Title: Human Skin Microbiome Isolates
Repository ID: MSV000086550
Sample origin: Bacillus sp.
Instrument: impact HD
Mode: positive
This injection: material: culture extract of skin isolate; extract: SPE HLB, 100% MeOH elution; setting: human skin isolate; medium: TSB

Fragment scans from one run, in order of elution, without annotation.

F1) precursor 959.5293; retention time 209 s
Ion m/z	INTENSITY [%]
142.098	23
229.138	29
245.113	9
286.163	11
305.175	19
333.172	35
383.222	100
384.225	20
399.197	10
430.228	11
577.302	23
627.351	46
628.353	18
959.527	18

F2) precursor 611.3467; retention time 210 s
Ion m/z	INTENSITY [%]
171.127	28
197.110	24
199.125	51
227.086	30
229.139	28
245.098	100
259.141	39
287.138	33
296.185	27
342.170	25
344.172	52
455.261	25
583.324	57
608.304	36

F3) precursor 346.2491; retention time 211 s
Ion m/z	INTENSITY [%]
81.036	11
87.022	23
88.007	24
90.023	12
93.038	9
95.054	20
109.072	16
116.006	15
121.073	19
133.034	100
135.091	20
177.143	14
195.154	11
310.189	10

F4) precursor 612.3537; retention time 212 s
Ion m/z	INTENSITY [%]
70.030	18
142.098	23
171.128	66
199.089	37
199.125	100
227.086	60
229.101	22
245.102	34
342.172	38
344.173	96
345.176	20
455.261	41
583.323	77
584.327	27

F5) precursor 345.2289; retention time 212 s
Ion m/z	INTENSITY [%]
87.022	25
88.007	32
93.038	6
95.054	14
97.070	6
107.056	7
109.072	10
116.006	16
121.074	14
133.035	100
135.091	12
177.142	16
195.155	8
310.190	9

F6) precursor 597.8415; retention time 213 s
Ion m/z	INTENSITY [%]
142.098	52
199.089	39
227.086	63
229.102	23
241.175	20
269.173	19
342.172	57
344.173	100
345.176	19
427.266	18
455.261	55
472.288	18
583.323	84
584.326	35

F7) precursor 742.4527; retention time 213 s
Ion m/z	INTENSITY [%]
155.058	46
183.129	78
211.126	100
229.138	40
231.154	32
233.112	52
324.218	39
399.196	28
441.302	88
442.305	27
484.289	28
512.284	27
625.372	32
742.452	38

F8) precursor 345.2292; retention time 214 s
Ion m/z	INTENSITY [%]
81.036	10
87.023	27
88.007	34
90.023	10
95.054	20
107.056	10
109.072	12
116.006	17
121.073	20
133.035	100
135.090	15
177.142	17
195.155	9
310.190	8

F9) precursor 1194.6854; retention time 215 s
Ion m/z	INTENSITY [%]
229.139	9
326.198	9
342.172	12
344.173	13
360.183	8
455.261	28
583.323	96
584.325	33
851.505	24
852.505	14
926.503	100
927.505	50
928.508	16
1194.683	16

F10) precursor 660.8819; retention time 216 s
Ion m/z	INTENSITY [%]
169.111	15
197.109	26
199.088	25
227.086	54
229.101	18
229.138	16
296.185	38
342.171	17
344.173	100
345.175	21
395.258	18
455.260	18
583.323	38
584.325	15

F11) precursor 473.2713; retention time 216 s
Ion m/z	INTENSITY [%]
70.029	12
118.037	30
174.106	97
175.110	17
215.098	63
215.120	60
231.133	100
232.119	24
233.101	17
250.128	27
259.130	49
360.184	47
361.187	13
390.148	30

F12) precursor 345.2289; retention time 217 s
Ion m/z	INTENSITY [%]
81.036	10
87.022	26
88.007	29
93.038	8
95.054	21
107.056	10
109.072	15
116.006	17
121.073	19
133.035	100
135.091	16
177.143	16
195.155	9
310.190	11

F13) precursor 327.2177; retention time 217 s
Ion m/z	INTENSITY [%]
81.036	16
87.022	34
88.007	35
95.054	35
107.056	19
109.072	17
116.005	25
121.074	34
132.054	16
133.035	100
135.091	28
177.142	21
178.065	20
195.036	18

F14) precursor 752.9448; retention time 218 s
Ion m/z	INTENSITY [%]
183.128	4
211.126	4
229.138	8
255.098	4
263.125	32
264.129	5
326.199	3
360.183	100
361.186	25
362.189	4
410.244	5
459.254	3
638.351	4
751.438	6

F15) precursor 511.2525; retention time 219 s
Ion m/z	INTENSITY [%]
70.030	3
130.039	14
227.101	100
228.104	17
229.138	8
255.098	81
256.101	17
283.095	18
284.098	4

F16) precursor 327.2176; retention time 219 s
Ion m/z	INTENSITY [%]
87.023	47
88.007	46
93.037	44
95.054	63
107.056	47
121.074	75
133.035	100
135.091	37
167.038	35
185.050	53
195.035	40
213.048	30
236.065	39
236.185	40

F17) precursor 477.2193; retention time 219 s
Ion m/z	INTENSITY [%]
152.046	19
159.021	32
168.043	48
170.058	17
177.034	19
215.089	73
232.117	73
233.101	72
250.128	100
251.131	18
274.057	16
390.147	79
391.150	21
477.219	47

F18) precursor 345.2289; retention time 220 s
Ion m/z	INTENSITY [%]
81.036	8
87.022	27
88.007	25
93.038	10
95.054	21
107.056	10
109.071	13
116.006	14
121.073	20
133.034	100
135.091	20
177.142	23
195.154	9
310.189	12

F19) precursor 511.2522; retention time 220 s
Ion m/z	INTENSITY [%]
70.029	6
130.039	14
227.101	100
228.104	18
229.137	10
252.061	4
252.134	7
255.098	81
256.101	16
267.074	8
268.059	12
268.092	5
283.095	18
335.141	10

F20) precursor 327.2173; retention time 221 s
Ion m/z	INTENSITY [%]
73.989	11
83.052	11
87.023	31
88.007	25
93.038	16
95.054	32
97.034	13
107.056	25
109.071	19
116.005	30
121.073	31
133.035	100
135.090	36
177.143	28

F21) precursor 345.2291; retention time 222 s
Ion m/z	INTENSITY [%]
73.989	9
81.036	8
87.023	29
88.007	29
93.038	9
95.054	20
97.070	8
107.056	10
109.072	13
116.006	19
121.073	22
133.035	100
135.091	16
177.143	22

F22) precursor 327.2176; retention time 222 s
Ion m/z	INTENSITY [%]
73.989	13
81.036	16
87.022	31
88.007	28
93.038	20
95.054	31
107.056	19
109.072	18
116.006	22
121.074	28
133.034	100
135.090	25
158.070	16
177.143	24

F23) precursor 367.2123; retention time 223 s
Ion m/z	INTENSITY [%]
137.990	10
155.019	100
234.167	7
252.181	7
278.194	14
295.172	5
297.188	8
321.174	6
322.178	6
349.201	7
350.184	60
351.190	14
365.219	9
367.213	96

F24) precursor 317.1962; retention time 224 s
Ion m/z	INTENSITY [%]
73.988	19
87.023	36
88.007	31
93.038	19
107.056	21
116.006	29
133.035	100
149.108	64
167.038	30
167.122	27
168.041	30
184.149	18
185.050	41
186.054	50

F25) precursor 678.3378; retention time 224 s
Ion m/z	INTENSITY [%]
70.029	5
116.042	9
183.128	50
184.132	8
211.126	46
212.128	5
229.138	15
258.048	18
325.131	100
326.133	17
326.197	21
353.127	46
354.129	9
450.183	8

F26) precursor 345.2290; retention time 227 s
Ion m/z	INTENSITY [%]
81.036	8
87.022	26
88.007	26
93.038	10
95.054	19
97.070	9
107.056	14
109.072	12
116.006	19
121.074	22
133.035	100
135.091	19
177.142	27
310.190	9

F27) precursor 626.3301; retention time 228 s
Ion m/z	INTENSITY [%]
116.043	9
183.128	55
184.132	7
206.038	14
211.126	44
212.130	7
229.138	8
273.121	100
274.124	16
301.118	61
302.121	11
326.197	16
398.175	18
623.032	25

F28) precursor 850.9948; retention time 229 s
Ion m/z	INTENSITY [%]
86.064	25
169.111	66
183.128	35
211.126	54
229.137	43
231.154	69
338.126	41
409.203	47
437.199	100
438.200	28
441.301	56
442.305	20
550.285	39
607.307	23

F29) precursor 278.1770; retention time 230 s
Ion m/z	INTENSITY [%]
91.022	49
105.040	57
117.042	68
155.062	39
178.057	31
179.064	34
191.065	100
192.071	27
203.067	32
204.074	35
205.082	54
218.091	71
233.116	76
278.177	33

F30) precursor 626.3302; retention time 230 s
Ion m/z	INTENSITY [%]
116.042	10
183.129	54
184.132	6
206.038	14
211.126	42
229.138	11
273.121	100
274.124	17
301.118	58
302.121	11
326.197	15
398.175	16
623.032	31
624.033	6

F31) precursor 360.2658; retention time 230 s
Ion m/z	INTENSITY [%]
76.004	35
81.036	47
93.038	34
95.054	100
107.056	40
109.072	87
121.073	61
123.090	48
133.075	44
135.091	66
147.093	34
149.108	75
161.109	39
175.127	40

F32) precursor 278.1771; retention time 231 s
Ion m/z	INTENSITY [%]
91.022	52
105.040	48
117.042	65
155.062	35
178.057	29
179.064	30
191.066	100
192.071	28
203.066	32
204.074	31
205.082	52
218.091	62
233.116	64
251.066	31

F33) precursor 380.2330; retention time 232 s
Ion m/z	INTENSITY [%]
120.053	3
222.048	10
240.061	14
267.073	4
268.061	5
305.197	6
307.178	3
307.213	6
323.209	3
335.141	7
362.223	7
364.239	9
378.219	9
380.233	100

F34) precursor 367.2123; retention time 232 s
Ion m/z	INTENSITY [%]
137.990	10
155.019	100
156.020	5
182.028	19
250.097	8
305.207	6
321.174	8
348.169	8
349.198	5
350.185	39
351.188	9
365.193	8
365.216	7
367.213	67

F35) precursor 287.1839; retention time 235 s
Ion m/z	INTENSITY [%]
71.050	15
73.988	25
87.022	54
88.007	19
95.054	33
116.005	37
133.035	83
155.120	24
167.039	16
168.041	26
172.148	100
173.151	15
185.050	19
186.053	24

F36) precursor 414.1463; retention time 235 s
Ion m/z	INTENSITY [%]
116.042	3
164.993	31
165.999	3
254.101	2
272.112	100
273.116	18
412.130	20
414.146	33

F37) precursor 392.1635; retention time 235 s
Ion m/z	INTENSITY [%]
122.980	34
124.996	20
133.038	11
149.035	22
159.021	73
176.050	14
177.034	27
197.077	16
215.089	98
216.092	16
232.117	100
233.101	65
250.128	35
376.238	11

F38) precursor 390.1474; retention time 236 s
Ion m/z	INTENSITY [%]
122.980	68
140.009	12
149.035	16
159.021	80
173.038	12
176.049	12
177.033	31
180.081	12
197.077	13
215.089	100
216.092	17
232.117	87
233.101	61
250.128	37

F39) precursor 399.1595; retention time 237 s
Ion m/z	INTENSITY [%]
167.038	11
185.050	28
186.053	3
195.036	7
213.048	18
214.051	4
248.103	13
249.104	2
266.115	100
267.118	23
362.082	2
396.264	11
397.267	7

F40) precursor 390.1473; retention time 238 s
Ion m/z	INTENSITY [%]
122.980	81
149.035	17
159.021	89
173.038	14
176.049	15
177.033	37
180.081	14
197.076	16
215.089	100
216.093	17
232.117	93
233.102	61
234.104	13
250.128	41

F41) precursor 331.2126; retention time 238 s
Ion m/z	INTENSITY [%]
81.036	36
83.053	27
87.024	55
88.007	24
95.054	43
97.034	19
109.072	32
116.005	33
121.074	22
133.035	100
135.091	19
147.091	20
163.125	51
181.138	19

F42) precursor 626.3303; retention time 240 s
Ion m/z	INTENSITY [%]
70.029	10
116.042	15
183.128	74
188.025	15
206.038	24
211.126	53
229.138	10
273.121	100
274.124	16
301.118	58
302.121	13
326.197	16
398.175	18
623.032	37

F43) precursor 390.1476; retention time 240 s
Ion m/z	INTENSITY [%]
122.980	56
130.024	18
130.038	35
149.036	18
159.020	77
177.034	25
180.080	17
215.090	100
216.094	22
232.116	80
233.101	64
241.138	40
250.130	25
323.209	17

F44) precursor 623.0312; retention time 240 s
Ion m/z	INTENSITY [%]
183.129	75
206.038	23
211.126	54
273.121	100
301.118	60
326.197	16
393.964	20
398.175	19
455.982	17
475.990	19
477.985	32
540.004	87
558.016	25
623.031	87

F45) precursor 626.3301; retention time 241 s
Ion m/z	INTENSITY [%]
70.030	11
116.042	15
183.128	77
188.025	16
206.038	27
211.126	49
273.121	100
274.124	17
301.118	54
302.121	11
326.197	14
398.175	16
623.032	79
624.033	16

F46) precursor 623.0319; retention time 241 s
Ion m/z	INTENSITY [%]
183.129	32
211.126	24
273.121	44
301.118	27
331.945	11
393.963	20
413.971	12
415.967	13
455.983	19
475.990	21
477.985	37
540.004	100
558.014	31
623.032	96

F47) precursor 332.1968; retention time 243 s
Ion m/z	INTENSITY [%]
72.046	56
81.036	6
95.055	13
97.034	9
109.072	9
113.031	7
121.073	5
123.089	7
125.032	5
186.129	100
187.130	11
211.187	17
259.074	5
287.068	8

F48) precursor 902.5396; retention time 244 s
Ion m/z	INTENSITY [%]
120.053	6
171.054	9
228.117	6
279.157	15
313.212	9
318.134	14
341.208	22
342.211	5
426.302	18
449.235	100
450.238	27
454.298	10
535.244	9
902.540	29

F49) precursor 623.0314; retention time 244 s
Ion m/z	INTENSITY [%]
323.183	9
331.943	13
351.951	8
393.963	22
413.972	16
415.967	15
455.983	15
457.979	7
475.990	22
477.985	38
540.005	99
541.005	11
558.016	34
623.031	100

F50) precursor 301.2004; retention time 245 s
Ion m/z	INTENSITY [%]
73.988	14
81.036	15
83.052	8
87.023	39
88.007	18
95.054	72
98.977	9
109.072	35
116.006	31
133.035	100
151.124	18
186.165	74
187.168	7
284.172	9

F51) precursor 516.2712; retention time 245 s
Ion m/z	INTENSITY [%]
87.023	12
136.050	93
184.185	100
185.189	16
199.088	18
209.172	19
227.085	27
233.075	16
250.104	15
278.101	18
296.112	12
314.124	15
354.180	13
397.165	13

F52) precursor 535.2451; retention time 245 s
Ion m/z	INTENSITY [%]
504.227	5
504.726	4
512.737	3
513.234	11
513.734	7
514.235	3
520.239	3
520.739	3
521.251	5
521.747	3
526.240	18
526.739	14
527.239	5
535.245	100

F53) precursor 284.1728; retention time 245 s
Ion m/z	INTENSITY [%]
81.036	9
83.052	6
85.067	5
88.007	14
88.042	5
93.038	4
95.054	51
97.992	11
98.976	26
109.072	16
116.006	8
151.124	4
186.165	100
187.169	9

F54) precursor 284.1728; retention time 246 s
Ion m/z	INTENSITY [%]
81.036	6
85.068	7
88.007	15
88.043	5
95.054	56
96.058	5
97.992	12
98.977	22
102.061	4
109.072	11
116.006	8
151.124	6
186.165	100
187.168	9

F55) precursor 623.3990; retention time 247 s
Ion m/z	INTENSITY [%]
133.034	2
155.019	14
284.172	3
306.156	10
313.169	4
323.184	100
324.187	19
325.189	2
477.986	3
540.004	10
558.015	3

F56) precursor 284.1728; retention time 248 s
Ion m/z	INTENSITY [%]
81.035	6
85.067	7
88.007	21
88.043	5
95.054	59
96.058	6
97.992	10
98.977	27
102.061	4
109.071	15
116.006	6
151.124	6
186.165	100
187.168	10

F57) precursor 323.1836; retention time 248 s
Ion m/z	INTENSITY [%]
137.990	13
155.019	100
156.022	5
188.998	3
207.011	4
260.139	6
278.154	3
286.158	3
295.157	7
296.161	5
306.155	11
313.168	13
314.172	9
323.184	39

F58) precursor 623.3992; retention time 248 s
Ion m/z	INTENSITY [%]
155.019	14
284.172	3
295.157	2
306.156	10
313.169	5
323.184	100
324.187	19
325.190	2
477.986	3
540.004	8
558.015	3

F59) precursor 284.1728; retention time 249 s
Ion m/z	INTENSITY [%]
81.036	11
85.068	5
88.007	19
88.044	4
95.054	52
96.057	4
97.992	12
98.977	23
102.061	4
109.072	13
116.007	5
135.090	4
186.165	100
187.168	5

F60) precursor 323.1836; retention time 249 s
Ion m/z	INTENSITY [%]
95.054	4
137.990	12
155.019	100
156.021	3
170.987	3
188.998	5
207.011	6
260.140	8
295.159	8
296.158	4
306.154	10
313.170	16
314.172	12
323.184	42

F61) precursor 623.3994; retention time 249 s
Ion m/z	INTENSITY [%]
155.019	17
306.157	10
323.184	100
324.188	20
331.944	7
393.963	13
413.972	8
415.966	8
455.983	11
475.990	12
477.985	21
540.004	59
541.006	6
558.016	18

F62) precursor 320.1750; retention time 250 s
Ion m/z	INTENSITY [%]
95.054	11
137.991	7
155.019	100
170.985	8
189.001	7
207.009	12
260.139	11
295.158	34
296.160	6
303.051	16
306.157	23
313.169	80
314.170	15
318.217	7

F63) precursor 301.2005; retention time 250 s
Ion m/z	INTENSITY [%]
73.989	23
81.037	11
85.068	11
87.023	46
88.007	25
95.054	67
97.993	9
98.977	11
109.072	16
116.006	39
133.034	100
151.124	9
186.165	82
187.168	7

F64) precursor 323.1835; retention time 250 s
Ion m/z	INTENSITY [%]
120.052	5
137.990	7
145.075	7
155.019	100
156.022	8
195.036	5
211.123	8
223.055	6
286.155	6
295.163	6
306.155	14
313.166	10
321.193	8
323.186	42

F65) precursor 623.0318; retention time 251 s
Ion m/z	INTENSITY [%]
289.931	7
323.185	6
331.944	9
351.951	9
393.964	18
413.972	11
415.967	12
455.984	16
475.990	20
477.985	38
540.003	100
541.007	9
558.016	31
623.032	92

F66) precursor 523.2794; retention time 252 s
Ion m/z	INTENSITY [%]
70.030	8
87.023	11
136.050	83
137.053	11
198.202	100
199.089	18
199.206	16
227.086	25
233.076	13
250.104	14
278.099	15
296.112	13
314.124	14
397.166	11

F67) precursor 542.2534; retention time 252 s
Ion m/z	INTENSITY [%]
511.236	4
511.734	4
520.241	11
520.741	6
521.242	2
524.245	2
527.247	3
527.747	2
528.256	6
528.757	5
533.248	16
533.748	11
534.247	6
542.253	100

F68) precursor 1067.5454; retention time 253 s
Ion m/z	INTENSITY [%]
542.253	44
542.755	24
543.256	8
543.758	2
1009.470	2
1011.512	4
1028.538	6
1029.540	3
1039.484	4
1040.485	2
1045.561	9
1046.565	6
1065.036	3
1067.544	100

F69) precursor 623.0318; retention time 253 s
Ion m/z	INTENSITY [%]
289.932	8
331.943	12
351.951	9
393.964	22
413.971	13
415.966	13
455.983	19
457.979	6
475.990	23
477.985	37
540.004	100
541.007	9
558.015	32
623.032	96

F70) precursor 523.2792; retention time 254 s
Ion m/z	INTENSITY [%]
87.023	10
136.050	90
137.054	9
198.203	100
199.088	19
199.206	19
227.086	32
233.076	14
250.103	14
278.100	17
296.113	12
307.082	9
314.123	14
397.165	12

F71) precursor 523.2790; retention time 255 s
Ion m/z	INTENSITY [%]
87.023	10
136.050	87
137.053	9
198.202	100
199.089	16
199.206	15
227.086	28
233.076	13
250.103	13
261.073	9
278.100	17
296.112	11
314.124	14
397.167	11

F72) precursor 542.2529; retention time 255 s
Ion m/z	INTENSITY [%]
511.235	5
511.735	3
520.240	10
520.742	7
524.242	2
524.741	2
527.246	3
527.748	3
528.256	5
528.756	4
533.248	15
533.747	12
534.248	5
542.253	100

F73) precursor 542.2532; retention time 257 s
Ion m/z	INTENSITY [%]
511.236	5
511.733	4
520.239	10
520.740	6
524.244	3
524.736	3
527.248	4
527.749	3
528.255	6
528.753	3
533.247	16
533.747	13
534.247	5
542.253	100

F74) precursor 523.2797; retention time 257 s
Ion m/z	INTENSITY [%]
70.029	16
136.049	100
137.053	11
198.202	100
199.089	26
199.205	16
227.087	29
233.076	19
250.102	17
278.098	17
296.113	12
314.122	16
379.152	12
397.163	10

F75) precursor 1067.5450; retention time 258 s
Ion m/z	INTENSITY [%]
229.139	2
542.254	20
542.756	14
543.251	5
543.751	1
1011.511	1
1012.512	2
1028.526	2
1029.545	1
1039.492	2
1045.565	3
1046.552	2
1047.586	2
1067.544	100

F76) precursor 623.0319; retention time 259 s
Ion m/z	INTENSITY [%]
299.246	8
331.943	11
351.951	8
393.965	22
413.971	12
415.967	14
455.983	19
457.979	7
475.989	23
477.985	35
540.004	100
541.006	10
558.015	30
623.032	84

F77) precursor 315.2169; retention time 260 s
Ion m/z	INTENSITY [%]
73.989	15
83.052	8
87.023	44
88.007	23
95.054	22
98.977	10
109.072	36
116.006	30
133.034	100
165.141	8
183.153	8
200.182	83
201.185	11
298.188	7

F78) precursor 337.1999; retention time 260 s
Ion m/z	INTENSITY [%]
137.990	14
155.019	100
156.021	4
170.986	4
188.998	3
274.155	7
303.050	3
309.173	9
310.178	5
320.172	14
327.185	16
328.189	11
335.209	8
337.200	55

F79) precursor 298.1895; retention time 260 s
Ion m/z	INTENSITY [%]
81.036	14
83.052	11
88.006	19
93.038	8
95.054	24
97.993	8
98.977	24
107.056	8
109.071	39
116.006	8
123.089	7
135.090	12
200.182	100
201.186	9

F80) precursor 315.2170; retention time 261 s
Ion m/z	INTENSITY [%]
73.989	19
81.036	11
83.052	13
87.023	44
88.007	23
95.054	31
98.977	12
109.072	44
116.006	34
121.073	13
133.034	100
135.091	15
200.182	74
201.186	8

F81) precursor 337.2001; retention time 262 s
Ion m/z	INTENSITY [%]
137.991	10
155.019	100
156.021	6
188.998	6
274.156	15
292.167	5
300.173	9
309.174	21
310.182	9
320.171	14
327.185	34
328.187	13
335.211	10
337.200	43

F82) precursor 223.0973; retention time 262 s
Ion m/z	INTENSITY [%]
97.961	31
109.962	93
124.975	76
127.976	85
130.974	47
142.988	57
145.004	40
145.987	63
148.988	38
160.999	31
164.001	32
170.985	69
188.998	100
207.010	97

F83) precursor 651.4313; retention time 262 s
Ion m/z	INTENSITY [%]
155.019	10
320.173	7
327.186	3
335.210	5
336.206	3
337.200	82
338.219	100
339.223	15

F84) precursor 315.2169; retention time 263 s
Ion m/z	INTENSITY [%]
73.989	17
81.036	17
83.052	16
87.022	49
88.007	23
95.054	36
109.071	47
116.005	34
121.073	18
133.034	100
135.091	22
185.050	20
186.054	28
200.182	77

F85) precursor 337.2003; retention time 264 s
Ion m/z	INTENSITY [%]
97.960	13
123.016	31
136.050	32
147.018	10
155.019	100
165.031	23
274.153	13
282.162	14
300.174	28
309.174	15
310.192	16
327.188	32
335.209	41
337.200	47

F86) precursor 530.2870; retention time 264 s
Ion m/z	INTENSITY [%]
70.029	9
87.022	10
136.050	86
137.053	12
199.089	18
212.219	100
213.223	19
227.086	32
233.075	16
250.103	13
278.100	19
296.112	13
314.122	11
397.165	12

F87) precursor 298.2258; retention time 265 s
Ion m/z	INTENSITY [%]
69.034	29
79.021	30
81.036	44
83.052	62
93.038	65
95.055	100
97.033	53
97.069	23
107.056	53
109.072	70
121.074	55
135.091	85
149.108	83
205.178	24

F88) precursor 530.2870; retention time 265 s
Ion m/z	INTENSITY [%]
70.029	9
87.023	10
136.050	78
137.053	10
199.089	16
212.219	100
213.223	19
227.085	22
233.075	13
250.104	12
278.099	14
296.112	10
314.121	12
397.166	10

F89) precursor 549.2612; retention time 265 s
Ion m/z	INTENSITY [%]
518.243	5
518.741	3
527.249	10
527.748	6
528.252	3
531.253	2
534.257	3
535.263	7
535.765	4
540.256	15
540.756	14
541.255	5
547.359	3
549.261	100

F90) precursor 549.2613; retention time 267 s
Ion m/z	INTENSITY [%]
518.242	4
527.248	9
527.750	6
528.252	2
531.251	4
534.255	4
534.755	4
535.262	7
535.764	4
540.255	15
540.756	11
541.256	6
547.357	4
549.261	100

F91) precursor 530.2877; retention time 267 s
Ion m/z	INTENSITY [%]
136.050	69
137.052	10
199.089	16
212.219	100
213.224	18
227.086	27
233.075	20
237.206	9
250.104	13
261.074	8
278.100	14
314.127	14
397.166	15
409.218	13
